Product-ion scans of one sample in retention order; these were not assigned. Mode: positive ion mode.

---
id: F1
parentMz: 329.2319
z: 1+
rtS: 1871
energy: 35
x: [320.299, 312.186, 311.128, 306.054, 301.287, 297.211, 287.838, 286.826, 286.130, 285.174, 283.342, 281.350, 275.088, 271.228, 269.109, 266.236, 264.892, 252.927, 250.994, 249.233, 230.961, 226.969, 209.129, 203.099, 198.991, 198.069, 187.146, 179.175, 177.016, 174.946, 172.976, 157.054, 125.106, 118.078, 98.926]
int: [5, 4, 90, 3, 4, 2, 3, 3, 38, 13, 6, 4, 2, 2, 3, 2, 1, 100, 44, 5, 2, 1, 1, 2, 2, 1, 4, 3, 12, 28, 1, 2, 1, 1, 6]

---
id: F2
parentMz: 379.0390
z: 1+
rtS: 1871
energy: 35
x: [310.994, 310.024]
int: [100, 35]

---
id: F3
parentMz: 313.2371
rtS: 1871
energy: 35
x: [295.218, 286.009, 285.138, 284.298, 283.106, 281.327, 277.172, 271.967, 271.022, 269.936, 267.080, 249.015, 248.081, 247.062, 246.115, 245.181, 243.263, 241.103, 231.077, 212.184, 211.141, 206.902, 206.015, 205.012, 203.954, 198.839, 197.158, 192.786, 183.174, 180.018, 179.100, 178.131, 160.147, 151.056, 138.834, 123.017]
int: [100, 32, 76, 11, 3, 4, 4, 6, 38, 19, 4, 29, 32, 41, 9, 5, 3, 3, 2, 4, 8, 3, 10, 14, 2, 2, 6, 3, 6, 8, 7, 4, 2, 3, 2, 3]

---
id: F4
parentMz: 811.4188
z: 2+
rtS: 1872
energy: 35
x: [1223.539, 1222.546, 1221.586, 1167.645, 1166.500, 1165.515, 1164.551, 1137.588, 1067.431, 1066.431, 1065.488, 995.404, 994.341, 802.279, 794.456, 793.605, 789.387, 788.521, 779.903, 737.892, 736.913, 728.597, 727.775, 722.994, 681.496, 680.484, 679.758, 666.993, 666.236, 533.628, 457.281, 456.322, 440.197, 439.126, 308.338]
int: [2, 6, 2, 1, 4, 15, 6, 1, 1, 5, 3, 2, 3, 3, 3, 8, 3, 14, 1, 5, 100, 3, 3, 11, 4, 36, 8, 4, 7, 1, 1, 1, 1, 1, 2]

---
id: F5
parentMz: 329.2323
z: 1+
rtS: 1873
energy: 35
x: [320.344, 312.287, 311.201, 305.986, 293.333, 290.919, 289.321, 288.009, 286.035, 284.981, 283.077, 281.260, 275.322, 273.069, 269.089, 266.313, 261.157, 254.992, 253.046, 250.957, 239.080, 227.229, 209.211, 193.100, 190.842, 187.169, 180.153, 177.073, 174.899, 173.067, 155.000, 151.047, 145.097, 134.942, 130.043, 99.022]
int: [9, 11, 91, 2, 9, 2, 3, 20, 39, 26, 5, 9, 6, 2, 2, 3, 3, 1, 100, 58, 3, 3, 5, 2, 4, 5, 1, 11, 16, 3, 5, 2, 2, 2, 1, 4]

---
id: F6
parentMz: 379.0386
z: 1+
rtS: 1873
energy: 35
x: [311.010, 310.027]
int: [100, 33]

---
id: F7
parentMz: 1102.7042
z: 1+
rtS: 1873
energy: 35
x: [1084.523, 1074.532, 1044.401, 1043.722, 989.296, 971.389, 970.558, 923.575, 893.370, 892.526, 860.522, 834.513, 746.266, 712.403, 666.347, 665.211, 648.281, 647.244, 633.331, 632.551, 619.169, 608.397, 607.274, 599.141, 598.368, 536.394, 515.175, 505.252, 504.101, 487.276, 486.352, 485.340, 392.257, 391.449, 356.994, 339.279]
int: [42, 3, 21, 2, 4, 7, 2, 2, 3, 8, 2, 3, 5, 2, 100, 58, 25, 17, 2, 3, 3, 9, 8, 3, 2, 2, 2, 2, 3, 3, 18, 17, 3, 3, 4, 14]

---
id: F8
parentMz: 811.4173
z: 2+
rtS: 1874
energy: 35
x: [1359.652, 1223.634, 1222.616, 1221.548, 1166.527, 1165.511, 1164.458, 1067.486, 1066.492, 1065.473, 1038.650, 995.484, 994.529, 802.180, 794.627, 793.629, 789.573, 788.939, 788.332, 779.911, 737.921, 736.940, 728.572, 727.814, 723.113, 681.011, 680.252, 671.739, 666.951, 666.167, 555.268, 456.228, 308.217]
int: [1, 2, 7, 3, 4, 18, 7, 2, 5, 3, 1, 3, 2, 3, 2, 9, 1, 6, 13, 1, 5, 100, 3, 2, 13, 15, 36, 1, 3, 9, 1, 1, 2]

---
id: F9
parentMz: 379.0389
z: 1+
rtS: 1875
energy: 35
x: [310.933, 309.932]
int: [100, 30]

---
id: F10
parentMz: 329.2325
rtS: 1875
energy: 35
x: [320.283, 312.290, 311.161, 299.333, 293.126, 288.006, 287.156, 286.070, 285.313, 284.315, 283.210, 258.979, 258.266, 255.305, 253.041, 251.067, 248.008, 247.262, 244.971, 233.154, 229.283, 217.167, 209.166, 195.147, 185.962, 184.826, 177.134, 175.077, 170.860, 169.191, 157.081, 148.860, 127.137, 124.913, 98.985, 97.121]
int: [6, 7, 100, 6, 12, 22, 2, 26, 23, 7, 6, 4, 2, 6, 92, 47, 3, 2, 2, 3, 3, 2, 2, 2, 5, 4, 8, 19, 3, 3, 3, 2, 2, 3, 6, 4]

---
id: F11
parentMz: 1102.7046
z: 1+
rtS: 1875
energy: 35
x: [1084.481, 1074.576, 1044.445, 1043.690, 989.287, 971.447, 893.494, 892.435, 835.344, 833.328, 779.330, 746.234, 666.201, 665.249, 648.374, 647.355, 638.334, 632.486, 608.457, 607.321, 599.262, 598.319, 537.392, 536.379, 515.352, 514.402, 508.431, 504.160, 487.241, 486.242, 485.193, 340.165, 339.111, 338.362, 312.219, 311.224]
int: [50, 2, 16, 6, 4, 6, 11, 15, 2, 2, 4, 7, 100, 66, 28, 15, 2, 4, 9, 8, 2, 3, 2, 2, 2, 5, 2, 6, 5, 28, 13, 2, 6, 2, 2, 2]

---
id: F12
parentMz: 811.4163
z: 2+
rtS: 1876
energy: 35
x: [1223.509, 1222.510, 1221.387, 1166.563, 1165.515, 1164.591, 1067.525, 1066.520, 1065.381, 996.500, 995.546, 994.624, 802.215, 794.409, 793.567, 789.058, 788.316, 737.887, 736.913, 728.771, 727.989, 723.487, 722.822, 714.155, 681.461, 680.440, 679.813, 666.919, 666.169, 658.638, 657.643, 539.383, 308.034]
int: [2, 6, 3, 5, 14, 5, 1, 6, 3, 1, 1, 2, 3, 2, 7, 5, 13, 3, 100, 2, 4, 4, 10, 1, 2, 36, 5, 3, 9, 1, 2, 1, 2]

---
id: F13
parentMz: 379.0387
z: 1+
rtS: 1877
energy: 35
x: [310.944, 309.934]
int: [100, 31]

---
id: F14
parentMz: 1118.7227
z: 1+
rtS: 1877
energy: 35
x: [987.901, 956.276, 920.457, 850.893, 837.573, 794.358, 793.564, 704.699, 660.703, 544.320]
int: [17, 29, 39, 29, 100, 25, 30, 34, 33, 54]

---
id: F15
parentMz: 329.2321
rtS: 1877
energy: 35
x: [321.049, 319.840, 312.138, 311.224, 308.967, 299.229, 297.200, 293.146, 291.156, 287.778, 286.173, 284.998, 281.205, 275.238, 271.273, 258.929, 255.229, 252.952, 251.030, 243.185, 241.162, 217.144, 215.231, 209.208, 205.046, 201.238, 193.100, 187.236, 180.087, 177.224, 174.912, 170.972, 112.037, 111.066, 99.107]
int: [3, 11, 5, 89, 2, 7, 3, 8, 2, 6, 21, 46, 2, 2, 1, 1, 10, 100, 77, 2, 2, 3, 6, 3, 4, 10, 2, 4, 1, 3, 21, 1, 2, 3, 8]

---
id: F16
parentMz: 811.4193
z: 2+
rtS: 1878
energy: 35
x: [1223.680, 1222.598, 1221.681, 1166.518, 1165.536, 1164.620, 1067.568, 1066.463, 1065.581, 995.491, 994.380, 802.021, 794.435, 793.613, 789.030, 788.315, 779.970, 737.528, 736.781, 728.030, 723.553, 722.737, 682.406, 680.947, 680.243, 671.298, 666.938, 666.190, 556.028, 555.281, 538.458, 533.459, 456.627, 439.182, 309.145, 308.267]
int: [2, 9, 4, 6, 23, 8, 3, 9, 4, 3, 2, 3, 3, 11, 11, 23, 1, 44, 100, 6, 5, 11, 1, 20, 45, 3, 4, 8, 1, 3, 1, 1, 2, 2, 2, 3]

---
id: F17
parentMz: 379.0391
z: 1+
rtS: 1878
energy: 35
x: [310.940, 309.907]
int: [100, 29]

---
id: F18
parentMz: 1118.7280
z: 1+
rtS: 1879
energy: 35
x: [1101.391, 1082.632, 1032.562, 987.401, 956.449, 955.042, 923.901, 812.564, 794.585, 792.975, 776.343, 642.026]
int: [17, 77, 13, 25, 86, 39, 88, 33, 78, 100, 55, 66]

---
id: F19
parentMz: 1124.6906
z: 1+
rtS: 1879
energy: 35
x: [1106.603, 1105.743, 1096.589, 1095.588, 1067.760, 1066.638, 1065.622, 1062.733, 1061.730, 1038.618, 1037.629, 995.627, 994.535, 949.631, 899.585, 864.437, 863.430]
int: [23, 13, 3, 2, 3, 100, 45, 1, 1, 4, 1, 6, 4, 1, 1, 2, 1]

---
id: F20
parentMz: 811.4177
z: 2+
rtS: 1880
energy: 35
x: [1359.680, 1223.681, 1222.554, 1221.501, 1166.536, 1165.534, 1164.545, 1137.494, 1067.519, 1066.470, 1065.552, 995.424, 994.357, 802.188, 794.454, 793.590, 789.136, 788.377, 737.457, 736.797, 728.372, 727.740, 723.483, 722.798, 691.550, 680.981, 680.251, 672.155, 667.013, 666.231, 609.136, 556.209, 539.366, 538.267, 456.370, 308.275]
int: [2, 2, 6, 4, 7, 18, 8, 2, 2, 10, 6, 4, 2, 3, 3, 13, 8, 20, 32, 100, 3, 3, 6, 10, 1, 16, 51, 1, 5, 13, 2, 1, 2, 3, 2, 3]

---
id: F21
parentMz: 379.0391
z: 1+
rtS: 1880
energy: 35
x: [310.982, 310.013]
int: [100, 29]

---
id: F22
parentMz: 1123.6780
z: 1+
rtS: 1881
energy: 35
x: [1106.595, 1105.635, 1096.685, 1095.582, 1067.586, 1066.598, 1065.585, 1062.628, 1038.736, 1037.738, 995.511, 994.519, 949.676, 899.636, 898.494, 864.582, 863.547]
int: [25, 15, 3, 2, 2, 100, 59, 2, 4, 2, 7, 5, 2, 1, 1, 2, 2]

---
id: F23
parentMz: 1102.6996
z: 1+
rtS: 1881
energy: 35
x: [1084.739, 1084.097, 1074.437, 1044.323, 989.489, 971.459, 970.657, 940.439, 893.445, 892.584, 876.551, 875.753, 874.602, 834.468, 817.491, 746.344, 666.322, 665.270, 648.243, 647.243, 633.283, 620.472, 608.370, 607.299, 598.849, 536.288, 514.866, 505.344, 504.261, 486.313, 485.278, 459.548, 372.171, 357.366, 340.312, 339.115]
int: [42, 11, 7, 19, 8, 6, 2, 3, 12, 12, 2, 2, 4, 2, 2, 4, 100, 58, 27, 17, 6, 2, 10, 5, 3, 2, 3, 3, 2, 13, 21, 2, 2, 4, 2, 4]

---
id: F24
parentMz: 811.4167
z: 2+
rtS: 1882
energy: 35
x: [1359.854, 1223.574, 1222.576, 1221.566, 1167.450, 1166.531, 1165.503, 1164.571, 1137.603, 1066.482, 1065.464, 995.481, 994.418, 802.273, 794.061, 793.237, 788.523, 787.724, 738.014, 736.903, 728.822, 727.925, 722.968, 714.197, 682.239, 680.983, 680.176, 671.841, 666.937, 666.107, 609.289, 533.705, 456.279, 308.157]
int: [2, 3, 6, 3, 1, 6, 12, 8, 1, 7, 3, 3, 3, 3, 5, 4, 20, 1, 6, 100, 1, 4, 10, 1, 2, 15, 36, 2, 3, 10, 2, 1, 2, 3]

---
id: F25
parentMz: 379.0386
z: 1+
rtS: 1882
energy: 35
x: [310.991, 310.017]
int: [100, 34]

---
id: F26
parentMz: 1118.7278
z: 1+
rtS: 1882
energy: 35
x: [1096.945, 1081.872, 1055.320, 980.423, 956.447, 955.727, 938.193, 920.269, 902.318, 867.316, 835.276, 806.565, 794.935, 794.330, 793.198, 786.399, 776.541, 758.731, 705.050, 686.307, 673.398]
int: [5, 4, 8, 2, 100, 36, 10, 4, 10, 4, 3, 4, 2, 79, 11, 8, 6, 5, 9, 2, 13]

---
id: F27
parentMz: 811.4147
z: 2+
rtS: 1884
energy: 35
x: [1359.691, 1223.574, 1222.469, 1221.480, 1166.480, 1165.488, 1164.540, 1067.364, 1066.382, 1065.411, 996.525, 995.463, 994.303, 802.066, 794.072, 793.339, 788.534, 780.547, 737.090, 736.443, 728.526, 727.814, 723.096, 722.400, 681.472, 680.376, 671.475, 667.143, 666.415, 665.756, 611.625, 609.328, 538.257, 456.173, 439.123, 308.302]
int: [1, 3, 8, 2, 6, 17, 8, 2, 9, 4, 2, 5, 2, 3, 5, 5, 22, 2, 100, 21, 4, 2, 14, 2, 3, 57, 2, 3, 8, 3, 1, 1, 2, 1, 3, 3]

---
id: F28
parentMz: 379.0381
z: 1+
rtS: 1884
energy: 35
x: [311.003, 310.034]
int: [100, 37]

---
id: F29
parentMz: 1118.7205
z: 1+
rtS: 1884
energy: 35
x: [1082.039, 1064.408, 1003.690, 998.204, 956.377, 955.371, 938.594, 936.746, 920.582, 916.116, 914.740, 902.483, 872.120, 836.389, 835.135, 813.582, 808.147, 794.371, 793.430, 776.480, 727.231, 705.264, 704.351, 673.614, 540.345]
int: [4, 6, 14, 2, 100, 30, 12, 3, 8, 2, 5, 11, 4, 3, 1, 1, 1, 50, 32, 4, 2, 2, 10, 3, 2]

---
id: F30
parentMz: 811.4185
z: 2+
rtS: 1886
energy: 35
x: [1223.506, 1222.528, 1221.482, 1166.574, 1165.544, 1164.667, 1137.369, 1067.486, 1066.501, 1065.478, 995.532, 994.374, 802.381, 794.705, 793.686, 789.428, 788.535, 780.496, 737.457, 736.742, 728.456, 727.753, 723.468, 722.833, 680.951, 680.248, 671.429, 667.517, 666.863, 666.206, 629.409, 555.539, 538.353, 456.291, 439.333, 308.247]
int: [4, 8, 3, 6, 15, 10, 2, 2, 7, 4, 4, 2, 4, 2, 11, 1, 19, 1, 40, 100, 3, 2, 4, 10, 17, 47, 3, 2, 3, 12, 2, 2, 2, 2, 1, 3]

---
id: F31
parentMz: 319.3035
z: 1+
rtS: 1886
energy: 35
x: [301.279, 283.310, 265.327]
int: [100, 48, 2]

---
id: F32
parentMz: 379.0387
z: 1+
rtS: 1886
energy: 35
x: [310.913, 309.932]
int: [100, 31]

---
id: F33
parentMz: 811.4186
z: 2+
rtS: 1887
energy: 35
x: [1359.297, 1223.479, 1222.557, 1221.519, 1166.554, 1165.566, 1164.606, 1137.490, 1067.474, 1066.496, 1065.417, 995.555, 994.481, 802.531, 801.879, 794.536, 793.668, 789.134, 788.310, 781.590, 753.434, 737.906, 736.974, 728.059, 723.625, 722.804, 681.015, 680.232, 671.662, 666.965, 666.161, 657.879, 539.208, 456.431, 439.443, 308.406]
int: [2, 3, 8, 3, 4, 14, 7, 2, 2, 6, 4, 3, 2, 1, 2, 2, 8, 3, 15, 2, 1, 5, 100, 3, 3, 14, 13, 42, 2, 3, 11, 1, 1, 1, 1, 2]

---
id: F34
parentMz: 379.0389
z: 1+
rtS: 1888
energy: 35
x: [310.981, 309.984]
int: [100, 28]

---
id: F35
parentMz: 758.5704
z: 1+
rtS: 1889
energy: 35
x: [740.089, 726.063, 715.364, 596.729, 575.551, 573.524, 503.162, 502.332, 496.365, 478.781, 478.098, 429.251, 267.337, 258.194]
int: [12, 5, 3, 3, 4, 7, 5, 100, 36, 3, 31, 8, 8, 3]

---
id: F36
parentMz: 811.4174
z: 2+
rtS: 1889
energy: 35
x: [1359.570, 1223.535, 1222.516, 1221.544, 1166.457, 1165.502, 1164.532, 1067.566, 1066.453, 1065.454, 995.486, 994.473, 802.448, 801.812, 794.510, 793.598, 788.946, 788.296, 780.030, 737.485, 736.779, 728.615, 727.938, 723.581, 722.838, 681.483, 680.591, 679.985, 671.963, 666.921, 666.206, 658.610, 555.288, 538.321, 456.265, 308.132]
int: [2, 2, 8, 4, 7, 20, 10, 3, 10, 6, 4, 3, 2, 3, 2, 11, 9, 20, 2, 32, 100, 3, 4, 4, 13, 3, 42, 24, 2, 4, 16, 1, 2, 1, 2, 2]

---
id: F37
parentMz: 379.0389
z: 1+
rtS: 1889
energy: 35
x: [310.953, 309.983]
int: [100, 34]

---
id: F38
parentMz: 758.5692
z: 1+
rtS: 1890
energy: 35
x: [743.115, 741.480, 722.225, 711.929, 702.186, 684.221, 675.248, 658.372, 575.286, 573.306, 519.835, 504.360, 502.218, 496.377, 478.310, 443.027, 404.373]
int: [6, 8, 14, 4, 11, 14, 16, 16, 24, 6, 6, 6, 100, 32, 91, 9, 13]

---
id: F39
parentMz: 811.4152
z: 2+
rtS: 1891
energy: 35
x: [1359.535, 1223.576, 1222.525, 1221.412, 1166.530, 1165.511, 1164.498, 1067.524, 1066.410, 1065.456, 995.368, 994.399, 802.157, 794.524, 793.694, 789.368, 788.467, 737.978, 736.938, 729.064, 728.438, 727.825, 722.956, 714.447, 681.016, 680.243, 671.601, 666.505, 665.793, 657.812, 626.312, 539.254, 538.352, 456.279, 308.185]
int: [1, 3, 7, 2, 5, 17, 6, 2, 7, 3, 3, 2, 3, 2, 7, 2, 20, 6, 100, 1, 2, 3, 12, 1, 12, 45, 2, 13, 3, 1, 1, 1, 1, 1, 3]

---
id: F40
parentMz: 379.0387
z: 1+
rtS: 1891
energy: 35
x: [311.021, 310.144]
int: [100, 40]

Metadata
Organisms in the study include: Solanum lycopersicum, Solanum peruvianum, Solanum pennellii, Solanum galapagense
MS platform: LTQ-FT (Thermo Fisher Scientific)
This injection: cultivar: LA1408; tissue: fruit; organism: Solanum galapagense
Project: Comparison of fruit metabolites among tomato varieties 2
